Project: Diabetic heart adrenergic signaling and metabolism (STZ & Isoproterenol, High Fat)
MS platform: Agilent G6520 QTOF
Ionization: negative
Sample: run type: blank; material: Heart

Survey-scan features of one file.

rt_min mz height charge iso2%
26.67 591.338 1.5e3 - -
26.69 617.351 1.7e3 - -
26.71 487.285 2.7e3 1 -
26.72 416.270 1.8e3 - -
26.76 489.283 2.1e3 - -
26.76 581.368 1.7e3 - -
26.77 449.291 2.1e3 - -
26.77 290.061 1.7e3 - -
26.77 242.177 1.5e3 - -
26.81 309.102 1.7e3 - -
26.82 59.015 1.3e4 - -
26.82 289.058 7.9e3 - -
26.84 93.036 2.8e4 1 -
26.84 325.034 9.2e3 1 46
26.84 157.124 3.2e3 - -
26.84 563.118 1.7e3 1 60
26.86 211.080 3.8e4 1 5
26.86 271.102 1.2e4 1 -
26.86 679.219 2.2e3 - -
26.86 434.296 1.5e3 - -
26.86 393.032 1.4e3 - -
26.92 399.053 2.0e3 1 75
26.92 280.983 1.5e3 - -
26.94 447.277 1.7e3 - -
26.96 248.974 6.1e3 - -
26.96 171.140 3.0e3 1 -
26.97 194.911 3.4e3 - -
26.97 330.980 2.3e3 - -
27.04 285.099 1.5e4 1 11
27.04 380.977 4.1e3 - -
27.09 430.974 4.5e3 - -
27.09 494.971 2.1e3 - -
27.14 480.971 2.9e3 - -
27.14 544.968 1.9e3 - -
27.14 199.171 1.4e3 - -
27.17 521.109 3.2e3 1 -
27.20 530.969 1.5e3 - -
27.22 519.111 6.2e3 1 -
27.24 265.149 1.1e4 1 7
27.27 309.173 1.6e3 - -
27.29 465.130 1.0e4 1 17
27.29 227.203 4.8e3 1 -
27.32 279.164 1.5e3 - -
27.34 311.168 4.5e3 1 -
27.35 311.170 4.5e3 1 -
27.35 359.119 2.9e3 - -
27.35 214.914 1.7e3 - -
27.37 421.228 1.2e4 1 10
27.37 241.218 3.4e3 - -
27.39 293.180 5.2e3 1 -
27.39 543.101 4.2e3 1 38
27.40 579.079 1.7e3 1 61
27.42 405.157 7.1e4 1 12
27.42 441.134 5.3e4 1 45
27.42 465.156 5.9e3 - -
27.42 281.249 1.5e3 - -
27.44 427.138 2.6e3 1 -
27.45 325.185 5.5e3 1 11
27.49 307.195 1.7e3 - -
27.50 255.233 2.0e4 1 -
27.54 339.201 2.7e3 - -
27.59 263.006 2.0e3 - -
27.64 465.127 1.6e3 - -
27.65 269.249 1.8e3 1 -
27.65 321.210 1.5e3 - -
27.72 603.961 1.6e3 - -
27.84 479.176 3.4e3 1 20
27.84 515.153 3.0e3 1 57
27.87 284.268 2.5e3 1 -
27.88 283.265 1.1e4 1 4
28.02 312.912 1.5e3 - -
28.05 134.895 1.7e3 - -
28.37 391.290 6.4e3 - -
28.43 331.269 1.0e4 1 -
28.43 392.291 2.0e3 - -
28.45 635.209 8.9e3 1 54
28.47 599.233 9.2e3 1 22
28.47 194.909 4.0e3 - -
28.51 367.244 1.5e3 1 52
28.71 659.200 1.8e3 - -
28.80 265.146 1.4e3 - -
29.38 389.310 3.2e3 - -
29.56 329.289 5.0e3 1 -
29.59 198.955 1.6e3 - -
29.66 265.147 1.6e3 - -
29.76 198.955 1.6e3 - -
29.86 793.310 1.4e3 1 -
29.94 829.286 1.5e3 - -
29.99 701.513 1.6e3 - -
30.12 291.089 1.6e3 - -
30.72 198.955 1.8e3 - -
30.85 211.080 1.9e3 - -
31.04 233.045 1.4e3 - -
31.22 312.909 1.4e3 - -
31.32 257.925 1.4e3 - -
33.17 283.265 2.5e3 - -
33.37 176.043 1.6e3 - -
34.32 211.080 1.6e3 - -
34.73 211.078 1.6e3 - -
